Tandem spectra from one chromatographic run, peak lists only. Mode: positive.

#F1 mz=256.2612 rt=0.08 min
	238.164 | 100
	256.258 | 71
	221.214 | 69
	87.981 | 40
	101.920 | 39
	212.962 | 38
	142.037 | 35
	198.132 | 34
	215.047 | 34
	214.090 | 33
	127.918 | 30
	136.093 | 28
	196.227 | 27
	186.175 | 27
	116.062 | 25
	184.814 | 23
	198.986 | 22
	212.118 | 21
	220.010 | 21
	129.082 | 20
	170.067 | 20
	182.166 | 19
	147.150 | 19
	94.880 | 18
	200.005 | 15
	111.941 | 15
	105.039 | 15
	75.922 | 13

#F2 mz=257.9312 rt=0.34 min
	217.044 | 100
	240.083 | 90
	238.984 | 72
	241.167 | 57
	221.062 | 50
	214.020 | 46
	200.132 | 43
	230.279 | 40
	187.118 | 39
	186.014 | 38
	213.232 | 37
	198.089 | 35
	183.072 | 34
	156.029 | 33
	223.122 | 32
	127.964 | 30
	165.010 | 24
	144.991 | 24
	85.088 | 22
	215.961 | 21
	135.131 | 20
	140.966 | 18
	229.137 | 18
	109.007 | 17
	102.019 | 17
	212.001 | 14
	193.183 | 13
	80.931 | 12

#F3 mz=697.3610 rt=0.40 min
	680.129 | 100
	634.791 | 39
	681.046 | 28
	340.059 | 27
	612.508 | 23
	624.744 | 18
	609.311 | 17
	436.225 | 17
	637.948 | 16
	477.288 | 14
	607.147 | 14
	181.106 | 13
	579.815 | 13
	655.842 | 13
	393.078 | 13
	654.953 | 13
	662.328 | 13
	367.011 | 10
	572.684 | 10
	179.057 | 10
	430.873 | 9
	475.465 | 9
	538.881 | 9
	613.414 | 8
	356.111 | 8
	684.336 | 8
	355.299 | 7
	559.987 | 7

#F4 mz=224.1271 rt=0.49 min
	207.055 | 100
	206.039 | 88
	164.978 | 37
	153.957 | 34
	180.048 | 28
	189.122 | 21
	138.993 | 19
	180.936 | 18
	207.882 | 18
	137.017 | 15
	166.004 | 15
	199.002 | 10
	178.024 | 9
	164.079 | 7
	86.081 | 7
	118.051 | 5
	118.946 | 5

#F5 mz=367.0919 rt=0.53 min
	308.991 | 100
	349.155 | 42
	340.081 | 37
	306.984 | 12
	311.138 | 7
	282.219 | 7
	215.005 | 7
	323.233 | 6
	137.069 | 6
	323.974 | 5
	309.691 | 5
	289.245 | 5
	285.148 | 5
	338.244 | 5
	295.021 | 5
	350.333 | 5
	343.818 | 5
	279.104 | 4
	273.273 | 4
	127.057 | 4
	259.168 | 4
	296.281 | 4
	287.221 | 3
	254.965 | 3

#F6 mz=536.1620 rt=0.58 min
	281.050 | 100
	299.060 | 51
	415.035 | 51
	149.044 | 41
	147.065 | 19
	341.017 | 18
	128.953 | 13
	221.083 | 12
	344.975 | 12
	359.030 | 9
	223.062 | 8
	484.773 | 7
	355.081 | 6
	485.860 | 6
	201.829 | 5
	464.940 | 5
	353.695 | 5

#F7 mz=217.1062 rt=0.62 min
	155.016 | 100
	199.066 | 98
	173.026 | 97
	175.939 | 47
	157.101 | 38
	157.948 | 20
	110.985 | 9
	200.188 | 7
	133.035 | 7
	130.119 | 6
	175.108 | 5
	89.068 | 4
	128.938 | 4
	194.201 | 3

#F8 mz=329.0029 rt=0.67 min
	252.977 | 100
	251.034 | 55
	175.012 | 12
	311.353 | 11
	269.021 | 9
	271.124 | 7
	177.000 | 7
	209.203 | 6
	293.213 | 5
	245.270 | 5
	147.163 | 5
	284.858 | 3

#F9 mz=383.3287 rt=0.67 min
	365.152 | 100
	322.959 | 43
	366.125 | 31
	247.233 | 21
	327.253 | 20
	325.185 | 16
	239.200 | 15
	339.075 | 12
	324.214 | 12
	341.755 | 11
	284.977 | 11
	106.965 | 11
	206.997 | 10
	175.114 | 10
	179.095 | 9
	163.141 | 8
	217.184 | 8
	300.900 | 8
	269.285 | 8
	154.998 | 8
	340.146 | 7
	131.062 | 7
	313.122 | 7
	295.251 | 7
	342.992 | 7
	355.276 | 6
	121.003 | 6
	281.279 | 6

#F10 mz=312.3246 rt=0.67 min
	294.193 | 100
	276.180 | 80
	253.220 | 74
	295.104 | 69
	277.261 | 48
	170.131 | 44
	227.036 | 36
	189.089 | 36
	181.218 | 35
	180.217 | 34
	249.926 | 33
	221.930 | 32
	268.775 | 31
	157.945 | 30
	271.024 | 29
	173.114 | 26
	191.074 | 25
	207.214 | 22
	236.137 | 22
	266.276 | 22
	253.911 | 20
	218.070 | 20
	204.869 | 20
	252.097 | 19
	215.878 | 16
	231.151 | 15
	206.217 | 15
	149.949 | 15

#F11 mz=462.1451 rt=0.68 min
	445.132 | 100
	443.823 | 15
	450.973 | 11
	402.880 | 8
	376.957 | 7
	418.804 | 7
	436.928 | 5
	408.058 | 5
	303.353 | 4
	304.122 | 4
	364.027 | 3
	417.046 | 3

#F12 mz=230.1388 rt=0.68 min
	230.139 | 100
	141.140 | 2
	140.066 | 2

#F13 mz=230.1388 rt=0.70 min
	212.062 | 100
	170.046 | 71
	213.131 | 36
	194.873 | 20
	170.998 | 19
	187.889 | 16
	162.172 | 15
	188.950 | 9
	117.122 | 9
	113.944 | 9
	177.148 | 9
	183.166 | 8
	119.995 | 8
	137.948 | 7
	172.110 | 6
	122.858 | 6
	152.087 | 5
	184.987 | 5

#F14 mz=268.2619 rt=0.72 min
	251.255 | 100
	233.214 | 56
	250.198 | 18
	191.102 | 10
	156.039 | 7
	223.245 | 5
	163.149 | 5
	184.874 | 5
	194.137 | 5
	128.865 | 5
	137.002 | 4
	222.144 | 4
	97.075 | 4
	114.081 | 4
	83.069 | 3
	252.064 | 3
	170.198 | 3
	136.133 | 3
	149.053 | 3

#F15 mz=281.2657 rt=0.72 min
	265.278 | 100
	264.276 | 98
	246.218 | 57
	247.244 | 53
	263.188 | 27
	163.185 | 11
	151.121 | 8
	156.161 | 8
	170.191 | 8
	184.154 | 7
	149.075 | 6
	191.218 | 6
	220.887 | 6
	207.115 | 6
	183.123 | 5
	114.078 | 5
	81.082 | 5
	235.111 | 5
	128.009 | 5
	157.066 | 5
	95.073 | 5
	137.126 | 4
	153.098 | 4
	223.000 | 4
	240.106 | 4
	123.010 | 4
	165.125 | 4
	193.126 | 4

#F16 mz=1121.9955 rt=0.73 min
	769.240 | 100
	1038.250 | 91
	1103.662 | 89
	1100.035 | 63
	818.587 | 35
	1060.667 | 29
	1059.297 | 25

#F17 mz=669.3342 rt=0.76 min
	651.168 | 100
	652.188 | 87
	624.957 | 76
	608.973 | 54
	632.315 | 50
	641.816 | 50
	646.839 | 38
	625.723 | 32
	339.986 | 32
	584.951 | 29
	617.516 | 28
	632.919 | 26
	529.939 | 25
	412.016 | 23
	562.957 | 22
	572.728 | 20
	306.806 | 19
	616.473 | 18
	634.370 | 17
	528.541 | 17
	137.084 | 17
	489.038 | 16
	188.945 | 15
	224.275 | 15
	521.078 | 15
	495.130 | 14
	384.939 | 14
	496.995 | 14

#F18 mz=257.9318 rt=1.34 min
	239.280 | 100
	241.232 | 70
	240.231 | 63
	215.074 | 36
	216.176 | 35
	171.986 | 32
	212.247 | 31
	128.106 | 23
	153.162 | 19
	103.012 | 16
	98.066 | 15
	228.114 | 15
	204.042 | 14
	142.164 | 12
	216.866 | 11
	183.152 | 11
	102.065 | 10
	151.092 | 10
	223.125 | 8
	137.047 | 6
	230.072 | 5

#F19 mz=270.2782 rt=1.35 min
	253.266 | 100
	252.184 | 79
	207.015 | 36
	185.006 | 31
	235.234 | 15
	234.271 | 12
	227.176 | 12
	159.132 | 8
	213.108 | 6
	172.164 | 6
	175.110 | 5
	225.257 | 5
	171.174 | 5
	236.253 | 5
	212.181 | 4
	217.187 | 4
	226.201 | 4
	158.204 | 4
	97.039 | 4
	129.004 | 4
	228.967 | 3
	124.155 | 3
	113.079 | 3

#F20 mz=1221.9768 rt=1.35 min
	1149.539 | 100
	1076.190 | 28
	1136.941 | 27
	1204.221 | 13

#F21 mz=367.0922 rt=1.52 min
	309.091 | 100
	349.277 | 35
	340.066 | 22
	308.034 | 11
	307.051 | 8
	297.370 | 7
	322.870 | 6
	284.962 | 6
	317.666 | 5
	331.333 | 5
	247.142 | 4
	271.185 | 4
	164.889 | 3
	195.033 | 3
	324.177 | 3
	336.190 | 3
	250.151 | 3
	301.239 | 3

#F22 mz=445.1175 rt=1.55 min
	429.112 | 100
	428.310 | 15
	427.007 | 15
	360.989 | 7
	341.054 | 6
	384.861 | 6
	401.027 | 5
	385.880 | 5
	347.079 | 5
	329.223 | 4
	436.886 | 3
	157.117 | 3
	409.151 | 3
	419.055 | 3

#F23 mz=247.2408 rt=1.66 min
	135.033 | 100
	229.220 | 96
	149.056 | 88
	124.125 | 75
	163.129 | 60
	120.941 | 49
	205.251 | 37
	109.072 | 31
	230.049 | 30
	106.994 | 18
	95.037 | 18
	123.107 | 17
	173.174 | 15
	191.201 | 15
	165.019 | 15
	207.216 | 14
	169.016 | 11
	189.190 | 11
	151.189 | 10
	108.029 | 10
	177.199 | 10
	83.034 | 9
	176.036 | 8
	201.160 | 8
	147.013 | 8
	206.051 | 7
	203.072 | 6
	203.839 | 6

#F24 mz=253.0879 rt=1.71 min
	235.202 | 100
	195.140 | 29
	193.116 | 18
	236.118 | 16
	207.226 | 16
	211.079 | 14
	59.040 | 10
	171.192 | 9
	177.054 | 8
	151.131 | 8
	128.929 | 6
	179.195 | 6
	109.050 | 5
	161.129 | 5
	135.158 | 4
	175.093 | 4
	197.164 | 4
	111.084 | 3

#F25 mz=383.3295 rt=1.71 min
	365.148 | 100
	322.894 | 47
	327.237 | 32
	325.316 | 28
	163.160 | 21
	259.050 | 18
	273.188 | 14
	109.128 | 13
	206.953 | 13
	338.947 | 12
	375.393 | 9
	160.166 | 8
	324.030 | 8
	366.073 | 8
	216.084 | 8
	156.914 | 8
	357.948 | 7
	301.699 | 7
	213.160 | 7
	320.904 | 6
	178.925 | 6
	165.106 | 5
	135.008 | 5
	309.277 | 5
	235.193 | 5
	281.322 | 5
	137.119 | 5
	267.160 | 4

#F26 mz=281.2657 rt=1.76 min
	264.232 | 100
	265.258 | 83
	247.213 | 65
	246.255 | 32
	263.153 | 30
	135.100 | 11
	245.209 | 8
	221.160 | 7
	149.134 | 7
	128.095 | 7
	235.158 | 6
	236.914 | 6
	137.067 | 6
	197.212 | 5
	212.252 | 5
	166.129 | 4
	177.055 | 4
	125.077 | 4
	165.165 | 4
	99.039 | 4
	239.897 | 3
	238.075 | 3
	179.213 | 3
	205.135 | 3
	148.170 | 3
	225.123 | 3
	226.215 | 3
	147.180 | 3

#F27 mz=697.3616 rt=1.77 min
	653.214 | 100
	323.400 | 83
	678.961 | 76
	679.794 | 71
	680.477 | 67
	654.263 | 66
	611.831 | 63
	676.086 | 48
	612.900 | 43
	340.061 | 37
	474.367 | 35
	616.687 | 34
	498.448 | 34
	512.512 | 31
	590.203 | 30
	591.804 | 25
	566.001 | 25
	179.202 | 24
	619.954 | 24
	661.010 | 24
	649.932 | 23
	305.356 | 22
	677.420 | 22
	638.050 | 19
	448.892 | 18
	579.447 | 14
	545.373 | 14
	393.468 | 11

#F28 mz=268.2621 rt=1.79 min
	251.183 | 100
	233.206 | 33
	250.272 | 25
	232.122 | 10
	222.129 | 7
	137.143 | 6
	108.979 | 5
	122.998 | 5
	207.254 | 4
	177.123 | 4
	154.127 | 4

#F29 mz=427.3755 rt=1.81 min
	269.151 | 100
	128.968 | 32
	287.219 | 30
	315.335 | 22
	408.990 | 20
	185.142 | 15
	409.978 | 9
	367.957 | 7
	366.973 | 7
	343.227 | 6
	385.298 | 5
	390.818 | 5
	365.178 | 5
	383.086 | 5
	350.946 | 4
	329.084 | 4
	344.924 | 4
	306.863 | 4
	401.479 | 4
	203.160 | 4
	386.131 | 4
	332.313 | 3
	391.806 | 3
	165.076 | 3

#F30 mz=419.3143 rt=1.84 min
	401.140 | 100
	275.170 | 90
	85.086 | 60
	127.140 | 56
	297.196 | 48
	402.196 | 38
	375.146 | 37
	358.955 | 30
	293.143 | 28
	304.039 | 24
	360.151 | 20
	400.197 | 19
	338.037 | 18
	303.190 | 15
	347.185 | 14
	410.344 | 14
	378.280 | 12
	306.835 | 12
	343.959 | 12
	377.064 | 12
	307.908 | 11
	375.990 | 10
	71.033 | 10
	384.268 | 10
	191.170 | 9
	128.986 | 9
	122.875 | 9
	149.075 | 8

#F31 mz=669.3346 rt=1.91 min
	652.205 | 100
	625.113 | 54
	295.198 | 48
	647.882 | 40
	626.275 | 39
	652.977 | 35
	650.753 | 34
	579.023 | 32
	586.808 | 31
	340.901 | 29
	607.111 | 27
	568.016 | 26
	584.803 | 23
	593.868 | 22
	583.948 | 21
	531.950 | 19
	565.355 | 17
	608.779 | 17
	537.307 | 14
	450.239 | 14
	643.777 | 13
	411.204 | 13
	592.948 | 12
	526.910 | 12
	241.103 | 10
	555.881 | 9
	180.902 | 9
	570.614 | 9

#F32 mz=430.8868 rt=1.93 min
	320.915 | 100
	343.060 | 72
	318.939 | 53
	413.380 | 34
	209.045 | 27
	346.926 | 20
	414.233 | 16
	341.948 | 15
	346.151 | 15
	210.864 | 13
	359.990 | 11
	370.854 | 10
	262.880 | 9
	359.124 | 9
	386.939 | 8
	396.200 | 8
	341.080 | 8
	319.857 | 7
	197.036 | 7
	363.966 | 6
	98.925 | 6
	385.278 | 6
	256.824 | 6
	360.990 | 6
	369.101 | 5
	373.025 | 5
	416.943 | 5
	384.462 | 5

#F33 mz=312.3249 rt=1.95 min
	294.319 | 100
	295.217 | 71
	254.153 | 39
	252.063 | 34
	227.037 | 23
	271.303 | 21
	183.037 | 20
	284.240 | 19
	296.188 | 19
	128.952 | 18
	269.074 | 18
	272.015 | 15
	256.230 | 13
	282.001 | 12
	292.847 | 10
	270.112 | 8
	264.986 | 8
	253.226 | 8
	291.756 | 7
	151.154 | 7
	289.831 | 7
	150.035 | 6
	250.861 | 6
	224.953 | 6
	182.086 | 5
	133.987 | 4
	233.058 | 4
	163.133 | 4

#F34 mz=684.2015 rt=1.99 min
	429.069 | 100
	355.141 | 33
	341.068 | 23
	640.516 | 15
	639.685 | 13
	625.028 | 11
	668.869 | 10
	444.838 | 9
	599.113 | 8
	555.320 | 7
	624.232 | 7
	666.880 | 7
	625.867 | 6
	636.779 | 5
	626.869 | 5
	544.853 | 5
	664.157 | 5
	652.551 | 4
	620.968 | 4
	445.544 | 4
	665.951 | 4
	561.939 | 4
	299.120 | 3
	662.788 | 3

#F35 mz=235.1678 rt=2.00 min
	217.165 | 100
	193.038 | 51
	218.058 | 40
	179.073 | 35
	147.080 | 30
	123.113 | 26
	207.222 | 22
	149.037 | 18
	161.126 | 15
	120.988 | 14
	192.092 | 12
	150.894 | 11
	193.869 | 11
	175.002 | 10
	199.139 | 7
	128.844 | 6
	189.132 | 6
	176.107 | 5
	167.115 | 4
	117.145 | 4
	109.089 | 4
	207.944 | 3
	149.885 | 3

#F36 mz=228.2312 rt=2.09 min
	211.102 | 100
	210.131 | 82
	186.159 | 46
	193.093 | 41
	128.078 | 13
	175.022 | 12
	84.979 | 11
	168.011 | 10
	192.191 | 8
	139.927 | 7
	184.857 | 7
	186.956 | 7
	143.158 | 5
	172.044 | 4
	141.028 | 4
	136.057 | 3
	86.102 | 3
	170.130 | 3

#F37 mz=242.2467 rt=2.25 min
	225.223 | 100
	224.278 | 63
	201.004 | 54
	197.848 | 16
	207.227 | 14
	214.151 | 13
	157.027 | 13
	185.042 | 11
	182.101 | 11
	213.112 | 10
	177.123 | 9
	184.095 | 9
	201.934 | 8
	217.083 | 8
	154.023 | 7
	162.896 | 7
	215.882 | 7
	181.058 | 5
	141.105 | 4
	188.849 | 3
	113.121 | 3

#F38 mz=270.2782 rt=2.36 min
	253.281 | 100
	252.278 | 90
	207.210 | 30
	228.217 | 28
	235.245 | 20
	211.127 | 16
	185.119 | 15
	196.193 | 11
	217.199 | 10
	139.119 | 9
	189.136 | 8
	164.931 | 8
	192.235 | 8
	167.108 | 8
	135.088 | 6
	216.239 | 6
	169.107 | 5
	155.947 | 4
	233.165 | 4
	138.172 | 3

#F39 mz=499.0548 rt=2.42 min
	439.002 | 100
	480.899 | 96
	455.087 | 73
	366.083 | 50
	463.352 | 33
	423.325 | 33
	456.129 | 31
	481.832 | 24
	442.256 | 20
	393.454 | 20
	477.942 | 19
	181.208 | 17
	435.327 | 16
	457.067 | 16
	417.132 | 15
	160.097 | 13
	379.968 | 13
	359.180 | 13
	417.914 | 11
	458.000 | 11
	347.325 | 10
	451.834 | 10
	472.189 | 10
	390.021 | 10
	386.150 | 10
	312.074 | 9
	296.967 | 9
	453.690 | 9

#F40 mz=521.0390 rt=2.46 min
	503.016 | 100
	504.302 | 31
	460.963 | 30
	498.895 | 22
	512.386 | 17
	435.974 | 14
	461.787 | 13
	485.290 | 11
	439.113 | 10
	492.102 | 9
	478.091 | 8
	422.860 | 7
	477.242 | 7
	401.240 | 6
	405.189 | 6
	420.096 | 5
	434.788 | 4
	490.285 | 4
	306.919 | 4
	337.386 | 4

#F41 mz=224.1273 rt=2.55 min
	165.030 | 100
	206.181 | 99
	207.092 | 64
	178.164 | 45
	163.929 | 26
	182.103 | 25
	208.194 | 19
	181.146 | 15
	123.109 | 13
	183.884 | 12
	133.034 | 8
	152.057 | 7
	201.088 | 7
	110.113 | 7
	199.971 | 6
	165.989 | 6
	196.199 | 5

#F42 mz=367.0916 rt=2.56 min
	309.110 | 100
	349.310 | 45
	339.988 | 36
	164.959 | 7
	209.202 | 7
	307.231 | 6
	323.188 | 5
	291.286 | 5
	275.257 | 5
	287.037 | 5
	284.989 | 5
	292.680 | 4
	323.958 | 4
	244.151 | 4
	333.356 | 4
	183.076 | 3

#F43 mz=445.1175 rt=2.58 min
	429.074 | 100
	426.977 | 19
	428.186 | 12
	341.026 | 6
	386.934 | 4
	400.806 | 4
	333.014 | 4
	384.919 | 4
	401.662 | 4

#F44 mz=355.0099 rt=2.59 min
	337.266 | 100
	256.892 | 54
	309.076 | 47
	313.016 | 45
	103.040 | 39
	294.923 | 33
	313.852 | 25
	255.302 | 21
	281.289 | 16
	293.186 | 16
	176.162 | 16
	274.996 | 15
	267.028 | 14
	215.053 | 13
	299.214 | 11
	311.041 | 11
	297.334 | 9
	104.063 | 9
	231.088 | 9
	234.989 | 8
	239.278 | 7
	296.144 | 7
	199.123 | 7
	227.992 | 7
	81.063 | 6
	94.902 | 5
	323.348 | 5
	240.810 | 5

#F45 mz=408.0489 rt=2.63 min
	390.228 | 100
	278.895 | 55
	367.300 | 48
	391.317 | 45
	400.173 | 37
	372.918 | 34
	363.219 | 31
	310.102 | 24
	261.168 | 23
	313.259 | 21
	294.938 | 21
	347.968 | 20
	322.943 | 20
	366.117 | 18
	353.083 | 17
	176.005 | 16
	122.107 | 16
	327.337 | 15
	222.270 | 14
	349.261 | 12
	94.919 | 12
	371.442 | 12
	362.259 | 12
	268.012 | 12
	361.298 | 12
	287.187 | 11
	360.263 | 11
	113.004 | 11

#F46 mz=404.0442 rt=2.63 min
	306.818 | 100
	386.966 | 98
	385.744 | 90
	284.801 | 80
	327.213 | 45
	359.927 | 32
	344.077 | 28
	264.843 | 25
	395.361 | 21
	386.358 | 21
	378.999 | 14
	369.307 | 13
	319.034 | 13
	341.019 | 12
	157.886 | 11
	325.033 | 10
	255.312 | 10
	356.047 | 10
	237.028 | 10
	361.839 | 9
	351.273 | 9
	366.033 | 8
	253.032 | 7
	367.829 | 7
	164.834 | 7
	329.258 | 6
	269.231 | 6
	283.086 | 6

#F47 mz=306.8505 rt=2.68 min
	164.920 | 100
	306.852 | 51
	189.068 | 27
	150.123 | 5
	226.997 | 5
	267.179 | 5
	146.816 | 5
	123.083 | 5
	155.913 | 5
	109.983 | 5
	124.864 | 4

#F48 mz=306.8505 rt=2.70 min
	289.281 | 100
	189.152 | 20
	261.175 | 15
	290.223 | 14
	227.215 | 13
	251.160 | 11
	222.952 | 10
	271.210 | 10
	265.284 | 10
	149.013 | 9
	264.224 | 8
	187.030 | 8
	279.340 | 8
	231.086 | 8
	266.045 | 7
	278.214 | 7
	179.147 | 7
	169.151 | 6
	159.120 | 6
	185.208 | 5
	153.161 | 5
	121.111 | 4
	274.204 | 4
	123.090 | 4
	137.000 | 4
	219.190 | 4
	141.106 | 4
	275.094 | 4

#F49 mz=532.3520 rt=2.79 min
	375.171 | 100
	431.233 | 86
	487.296 | 31
	532.354 | 5
	319.109 | 4
	432.237 | 4
	376.174 | 4

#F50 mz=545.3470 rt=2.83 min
	527.428 | 100
	536.644 | 52
	528.334 | 20
	533.850 | 11
	510.406 | 10
	489.286 | 8
	439.532 | 6
	501.418 | 6
	537.401 | 5
	453.238 | 4
	239.145 | 4
	333.234 | 3
	534.502 | 3
	177.127 | 3
	487.330 | 3
	471.259 | 3

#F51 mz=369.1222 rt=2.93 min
	162.038 | 100
	160.042 | 43
	219.058 | 42
	337.102 | 27
	161.046 | 23
	222.037 | 16
	217.063 | 14
	218.067 | 14
	176.070 | 9
	116.070 | 9
	208.096 | 8
	336.108 | 7
	236.052 | 7
	234.058 | 6
	221.045 | 6
	202.032 | 6
	203.081 | 5
	319.090 | 5
	116.033 | 5
	91.054 | 4
	369.127 | 4
	114.037 | 4
	220.043 | 4

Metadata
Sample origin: Homo sapiens
Mass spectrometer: LTQ Orbitrap Velos
Run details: material: Calu-3 2B4 cells; treatment: icMERS-CoV infection; method: lipidomics, positive mode; time: 24 hours
Data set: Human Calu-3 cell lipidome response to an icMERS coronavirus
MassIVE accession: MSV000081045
